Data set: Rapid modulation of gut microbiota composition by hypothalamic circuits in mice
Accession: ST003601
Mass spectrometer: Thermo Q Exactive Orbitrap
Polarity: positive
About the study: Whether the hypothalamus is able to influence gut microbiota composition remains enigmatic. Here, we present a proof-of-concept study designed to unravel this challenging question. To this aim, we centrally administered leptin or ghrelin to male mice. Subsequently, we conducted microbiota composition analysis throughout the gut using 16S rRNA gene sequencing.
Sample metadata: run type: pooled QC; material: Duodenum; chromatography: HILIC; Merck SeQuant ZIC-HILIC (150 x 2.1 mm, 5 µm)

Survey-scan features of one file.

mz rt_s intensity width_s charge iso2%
123.0854 151 7.6e5 10 - -
256.1289 151 5.1e5 16 - -
185.0919 151 1.3e5 16 - -
362.1376 151 1.2e5 13 - -
388.1531 151 1.2e5 13 - -
540.3382 151 1.0e5 20 1 -
232.1291 151 9.6e4 16 - -
557.3619 151 7.2e4 13 - -
573.3567 151 6.5e4 16 - -
276.1440 151 6.3e4 26 - -
770.5681 151 5.6e4 16 - -
385.2076 151 5.5e4 13 - -
529.2941 154 9.0e5 13 1 -
484.3130 154 3.3e5 16 1 -
788.5432 154 3.3e5 16 1 -
147.0764 154 3.1e5 13 - -
253.0928 154 2.4e5 13 - -
524.3437 154 2.1e5 13 - -
434.2380 154 1.6e5 13 - -
790.5580 154 1.6e5 16 1 28
129.0658 154 1.5e5 13 - -
223.1691 154 8.9e4 23 - -
626.3883 154 6.8e4 16 - -
327.1657 154 6.5e4 33 - -
512.2683 154 6.0e4 16 - -
202.1074 154 5.3e4 49 - -
461.2600 154 4.6e4 29 - -
235.0744 154 4.0e4 26 - -
443.2494 154 3.9e4 46 - -
642.4201 154 2.9e4 20 - -
403.2183 157 1.0e6 13 1 -
371.2285 157 3.8e5 26 1 -
321.1111 157 2.7e5 13 - -
344.2176 157 1.5e5 13 - -
146.0270 157 1.4e5 33 - -
769.4811 157 1.2e5 13 - -
303.1547 157 1.2e5 13 - -
420.2454 157 1.1e5 10 - -
226.1435 157 1.1e5 20 - -
375.1689 157 1.0e5 16 - -
534.3090 157 8.8e4 16 - -
318.1655 157 8.1e4 16 - -
118.0685 157 7.7e4 16 - -
284.1603 157 6.9e4 16 - -
348.1473 157 5.3e4 13 - -
742.5367 157 5.2e4 23 1 -
566.5500 157 3.5e4 16 - -
443.2857 157 2.9e4 19 - -
224.0835 160 9.9e5 13 1 28
189.0869 160 6.4e5 13 - -
512.3076 160 3.5e5 16 - -
276.1009 160 3.0e5 13 - -
513.2981 160 2.7e5 23 1 -
292.1210 160 1.9e5 10 - -
453.1798 160 1.3e5 13 - -
411.2598 160 1.3e5 16 - -
114.0550 160 1.3e5 13 - -
442.2653 160 1.2e5 29 1 -
171.0844 160 1.1e5 16 - -
340.2591 160 1.1e5 13 - -
666.3839 160 1.1e5 16 1 -
276.1261 160 9.6e4 10 - -
309.0747 160 9.4e4 13 - -
401.2391 160 7.9e4 33 - -
397.2436 160 6.2e4 29 - -
744.5511 160 5.5e4 13 - -
529.3296 160 5.3e4 13 - -
173.0848 160 4.4e4 16 - -
81.0481 160 3.8e4 16 - -
510.3283 164 3.5e5 23 1 -
152.0541 164 1.8e5 13 - -
448.3051 164 1.6e5 10 - -
430.2945 164 1.5e5 10 - -
367.1527 164 1.3e5 13 - -
746.5686 164 1.1e5 23 1 -
132.0477 164 1.1e5 13 - -
282.0826 164 8.6e4 13 - -
494.3108 164 8.0e4 10 - -
540.5347 164 6.9e4 20 1 -
628.4044 164 6.6e4 19 - -
389.1848 164 6.1e4 13 - -
700.3689 164 5.4e4 13 - -
416.2135 167 9.1e5 13 1 -
130.0499 167 6.3e5 16 - -
433.2405 167 3.9e5 16 - -
498.3249 167 2.6e5 16 1 -
316.1863 167 1.8e5 23 - -
300.1915 167 1.8e5 23 - -
245.0952 167 1.5e5 16 - -
718.5376 167 1.4e5 20 1 -
438.2694 167 1.3e5 16 - -
335.2118 167 1.1e5 13 - -
346.1966 167 1.0e5 26 - -
388.2076 167 1.0e5 20 - -
171.0762 167 6.9e4 20 - -
273.1443 167 5.5e4 26 - -
166.0498 167 5.2e4 20 - -
380.1923 167 4.6e4 16 - -
494.2564 167 3.9e4 23 - -
184.0603 170 5.7e5 20 1 -
294.2060 170 3.4e5 16 - -
162.0496 170 3.1e5 13 - -
659.3391 170 2.6e5 13 - -
201.1232 170 2.1e5 10 - -
627.3676 170 1.8e5 16 1 -
189.1234 170 1.2e5 16 - -
212.0916 170 9.0e4 23 - -
130.0611 170 8.7e4 33 - -
350.1704 170 8.2e4 13 - -
403.2001 170 7.1e4 13 - -
144.1382 170 7.1e4 43 - -
70.0652 170 4.7e4 79 - -
168.0767 170 4.6e4 63 - -
474.2555 170 3.1e4 20 - -
163.0578 174 1.2e6 10 - -
145.0317 174 1.1e6 13 - -
290.1164 174 1.1e6 13 - -
325.2117 174 1.0e6 13 1 -
482.2935 174 8.9e5 20 1 -
661.3545 174 6.6e5 13 1 -
229.1181 174 4.2e5 23 1 -
116.0528 174 4.1e5 13 - -
163.0556 174 4.0e5 13 - -
114.0372 174 3.8e5 13 - -
327.1005 174 3.8e5 23 1 -
67.0418 174 3.7e5 62 - -
326.1341 174 3.5e5 10 - -
165.0619 174 2.8e5 13 - -
83.0805 174 2.5e5 36 - -
203.1026 174 2.5e5 13 - -
122.0269 174 2.2e5 16 - -
347.1378 174 2.0e5 10 - -
428.2499 174 1.9e5 20 - -
203.0847 174 1.8e5 13 - -
431.2320 174 1.2e5 10 - -
99.0262 174 1.1e5 10 - -
167.0645 174 9.7e4 10 - -
175.1073 174 8.4e4 20 - -
378.1684 174 8.1e4 10 - -
462.2325 174 6.9e4 13 - -
148.0417 174 6.0e4 10 - -
83.0691 174 5.2e4 29 - -
240.1439 174 3.3e4 23 - -
108.0575 174 2.9e4 59 - -
100.0756 177 1.1e6 23 - -
675.3337 177 5.6e5 16 1 -
83.0628 177 5.6e5 75 - -
679.3404 177 6.7e4 13 - -
264.0534 177 6.2e4 13 - -
71.0604 177 5.2e4 65 - -
233.1129 180 5.2e5 13 - -
272.1601 180 4.3e5 13 - -
215.1025 180 3.5e5 16 - -
343.1970 180 2.5e5 23 - -
120.0654 180 2.4e5 16 - -
83.0404 180 2.3e5 49 - -
210.1486 180 2.2e5 13 - -
371.1919 180 2.1e5 17 - -
406.1700 180 1.8e5 13 - -
317.1889 180 1.2e5 13 - -
147.0763 180 1.1e5 17 - -
138.0661 180 9.5e4 13 - -
360.2124 180 6.7e4 16 - -
460.2191 180 5.4e4 13 - -
198.0759 180 5.3e4 29 - -
102.0913 183 5.5e5 69 - -
208.0602 183 3.1e5 13 - -
126.0549 183 1.1e5 10 - -
375.1293 183 9.5e4 17 - -
360.3618 187 8.2e5 13 - -
137.0457 187 7.0e5 29 - -
286.1759 187 1.7e5 26 - -
514.2829 190 1.2e6 23 1 3
496.2719 190 9.2e5 23 1 -
84.0574 190 8.5e5 13 - -
76.0736 190 8.4e5 13 - -
82.0481 190 6.4e5 13 - -
91.0514 190 5.0e5 13 - -
318.3151 190 4.5e5 10 - -
290.2841 190 4.1e5 13 - -
305.1558 190 9.7e4 10 - -
308.2211 190 9.3e4 16 - -
109.0716 190 5.8e4 163 - -
114.1271 190 5.1e4 33 - -
156.0720 190 3.6e4 128 - -
276.2684 193 6.1e5 13 - -
375.1869 193 4.7e5 16 1 -
496.3084 193 3.6e5 16 1 -
83.0806 193 2.4e5 49 - -
288.1549 193 1.3e5 13 - -
537.2976 193 4.8e4 16 - -
143.0815 193 4.4e4 46 - -
117.0658 193 3.4e4 55 - -
61.0273 196 8.0e5 19 - -
371.2283 196 3.1e5 39 - -
303.1697 196 2.4e5 13 - -
529.2941 196 2.3e5 39 1 -
370.1353 196 1.2e5 10 - -
212.1391 196 6.2e4 26 - -
80.0369 196 4.5e4 258 - -
515.3146 200 1.3e6 16 1 -
170.1174 200 8.5e5 29 1 -
103.0632 200 4.8e5 13 - -
304.1510 200 3.8e5 19 - -
194.1175 200 3.5e5 23 - -
560.3363 200 2.6e5 10 - -
480.2773 200 1.8e5 16 1 -
527.3690 200 1.8e5 13 - -
240.0686 200 1.4e5 13 - -
416.2272 200 1.3e5 20 - -
152.0705 200 1.1e5 16 - -
510.3426 200 1.1e5 13 - -
698.3534 200 1.1e5 26 1 -
464.2492 200 7.6e4 16 - -
208.1541 200 6.3e4 49 - -
286.1394 200 5.3e4 36 - -
125.0709 200 5.2e4 23 - -
145.1083 200 4.1e4 59 - -
500.3572 200 3.3e4 23 - -
198.1236 200 3.1e4 23 - -
298.3463 203 3.5e5 13 - -
742.5367 203 9.6e4 30 1 -
499.2908 203 6.6e4 23 - -
267.1715 203 6.5e4 52 - -
252.1591 203 6.2e4 13 - -
550.3401 203 4.6e4 13 - -
251.1851 203 3.8e4 164 - -
456.2812 203 3.2e4 16 - -
320.1270 206 6.9e5 13 - -
224.0834 206 4.0e5 10 - -
714.5061 206 1.3e5 30 1 -
442.3674 206 1.2e5 13 - -
113.0708 206 8.4e4 23 - -
401.2028 206 8.0e4 13 - -
361.1533 206 7.0e4 13 - -
227.1023 206 6.8e4 36 - -
139.0501 209 1.3e6 17 - -
132.1018 209 1.1e6 138 - -
240.0356 209 7.1e5 20 - -
190.0709 209 5.6e5 13 - -
486.2329 209 4.5e5 13 1 -
283.1034 209 4.2e5 13 - -
357.2127 209 3.0e5 16 - -
130.0498 209 2.1e5 17 - -
176.0374 209 1.6e5 17 - -
397.2439 209 1.4e5 16 - -
210.1486 209 1.3e5 13 - -
428.3517 209 1.1e5 13 - -
134.0269 209 1.0e5 13 - -
208.0636 209 8.2e4 13 - -
242.0314 209 6.6e4 17 - -
387.1691 209 6.2e4 13 - -
431.2496 209 6.2e4 13 - -
403.2184 209 5.1e4 17 - -
199.1804 209 3.9e4 69 - -
247.1286 209 2.9e4 20 - -
368.3518 213 9.9e5 13 1 -
370.3675 213 4.3e5 13 - -
272.1237 213 2.8e5 13 - -
232.1806 213 2.7e5 17 1 -
104.0528 213 1.9e5 17 - -
240.1591 213 1.6e5 13 - -
228.1956 213 1.6e5 33 1 -
126.0661 213 1.5e5 17 - -
148.0603 213 1.2e5 13 - -
150.0583 213 1.2e5 134 - -
364.1861 213 1.1e5 13 - -
395.1664 213 1.1e5 13 - -
141.1134 213 1.1e5 36 - -
373.2076 213 7.6e4 20 - -
719.5408 213 7.5e4 33 - -
447.2263 213 7.2e4 36 - -
302.1706 213 7.1e4 23 - -
656.3976 213 6.3e4 13 - -
716.5208 213 5.9e4 26 - -
95.0634 213 5.1e4 52 - -
503.3015 213 5.0e4 43 - -
257.1493 213 4.1e4 23 - -
226.1587 213 3.9e4 13 - -
348.3256 213 3.7e4 17 - -
317.1892 213 3.6e4 30 - -
359.1918 213 3.5e4 30 - -
294.2057 213 3.3e4 20 - -
353.0830 216 1.1e6 17 1 7
482.2931 216 6.7e5 56 1 4
96.0636 216 4.0e5 49 - -
180.1381 216 3.3e5 17 - -
454.2657 216 2.5e5 17 1 -
320.2943 216 2.5e5 13 1 -
364.3205 216 1.2e5 10 - -
103.9551 216 1.0e5 75 - -
486.2917 216 9.4e4 23 - -
413.2391 216 9.0e4 17 - -
240.1227 216 8.8e4 13 - -
356.3518 216 8.6e4 13 - -
207.1854 216 6.6e4 13 - -
488.2167 216 5.6e4 13 - -
166.1225 216 5.2e4 36 - -
399.2233 216 5.0e4 16 - -
83.0514 216 4.2e4 23 - -
276.1008 216 3.6e4 13 - -
466.2899 216 3.5e4 36 - -
504.2066 216 3.5e4 13 - -
145.9791 216 3.3e4 36 - -
226.1436 216 3.2e4 13 - -
132.0767 216 3.1e4 43 - -
220.1694 216 3.1e4 29 - -
140.0705 219 2.2e5 17 - -
343.1970 219 2.2e5 17 - -
256.2632 219 1.6e5 10 - -
367.2374 219 1.6e5 17 1 -
331.1606 219 1.2e5 20 - -
393.1508 219 9.1e4 13 - -
328.3205 219 7.7e4 56 - -
358.3310 219 6.5e4 20 - -
512.2672 219 4.9e4 36 - -
470.2965 219 4.5e4 23 - -
152.0497 223 7.5e5 16 - -
647.3388 223 3.1e5 16 1 -
115.0501 223 2.9e5 13 - -
257.1128 223 2.4e5 13 - -
690.5060 223 1.7e5 39 1 -
718.5375 223 1.5e5 39 - -
632.3569 223 1.3e5 13 - -
131.0161 223 1.1e5 16 - -
387.2234 223 9.9e4 26 - -
149.0422 223 7.9e4 13 - -
193.1699 223 5.8e4 20 - -
240.1956 223 5.7e4 13 - -
476.2168 223 5.0e4 13 - -
105.9534 223 4.4e4 65 - -
427.2547 223 4.0e4 23 - -
497.3037 223 3.8e4 33 - -
85.0760 223 3.2e4 62 - -
149.0400 223 3.0e4 16 - -
414.3725 226 1.1e6 13 1 -
428.3883 226 1.1e6 13 1 -
464.2819 226 7.9e5 52 1 -
125.0961 226 5.7e5 16 1 -
234.0792 226 4.0e5 16 - -
306.1114 226 3.8e5 20 1 -
426.3725 226 2.8e5 16 1 -
154.1225 226 1.7e5 16 - -
152.1069 226 1.3e5 16 - -
442.3671 226 1.2e5 16 1 -
369.2168 226 7.7e4 13 - -
415.2547 226 6.2e4 16 - -
148.0485 226 6.1e4 16 - -
154.0610 226 6.1e4 16 - -
110.0600 226 5.6e4 36 - -
442.2657 226 4.4e4 43 - -
168.1230 226 3.9e4 62 - -
178.1590 226 3.8e4 20 - -
140.1069 226 2.9e4 20 - -
221.1105 229 6.5e5 13 - -
446.2241 229 2.8e5 16 - -
289.2270 229 1.8e5 13 - -
286.1756 229 1.3e5 20 - -
144.1746 229 8.7e4 13 - -
498.3247 229 7.9e4 20 1 -
412.3569 229 7.8e4 16 1 -
316.1862 229 6.7e4 20 - -
424.3564 229 6.0e4 13 - -
463.2521 229 4.6e4 20 - -
522.2855 229 3.9e4 46 - -
196.1332 229 3.3e4 39 - -
200.2372 232 8.3e5 10 - -
182.1903 232 6.5e5 10 - -
83.0577 232 4.6e5 33 - -
402.1978 232 1.0e5 16 1 -
517.2892 232 6.2e4 29 - -
442.2294 232 5.2e4 23 - -
183.0764 232 4.0e4 13 - -
326.1706 232 3.4e4 23 - -
416.3883 236 3.5e5 13 1 -
83.0804 236 2.0e5 45 - -
326.2069 236 1.4e5 16 - -
517.3619 236 1.2e5 26 - -
179.1541 236 5.0e4 19 - -
440.2500 236 4.8e4 26 - -
371.1922 236 4.7e4 13 - -
350.1374 236 3.5e4 29 - -
205.1698 236 3.5e4 13 - -
175.1263 239 1.1e6 10 - -
580.2429 239 1.2e5 26 - -
349.2479 239 7.5e4 16 - -
403.1642 239 7.2e4 19 - -
129.3309 239 5.0e4 43 - -
534.3568 239 4.7e4 26 - -
587.3393 239 4.5e4 13 - -
196.1080 239 3.5e4 19 - -
102.0913 242 4.0e5 39 - -
67.0418 242 2.8e5 36 - -
155.1541 242 1.3e5 10 - -
545.2929 242 9.6e4 19 - -
220.1001 242 6.1e4 29 - -
414.2341 242 6.0e4 19 - -
562.3198 242 5.7e4 16 - -
211.1076 242 3.9e4 16 - -
500.3332 242 3.1e4 16 - -
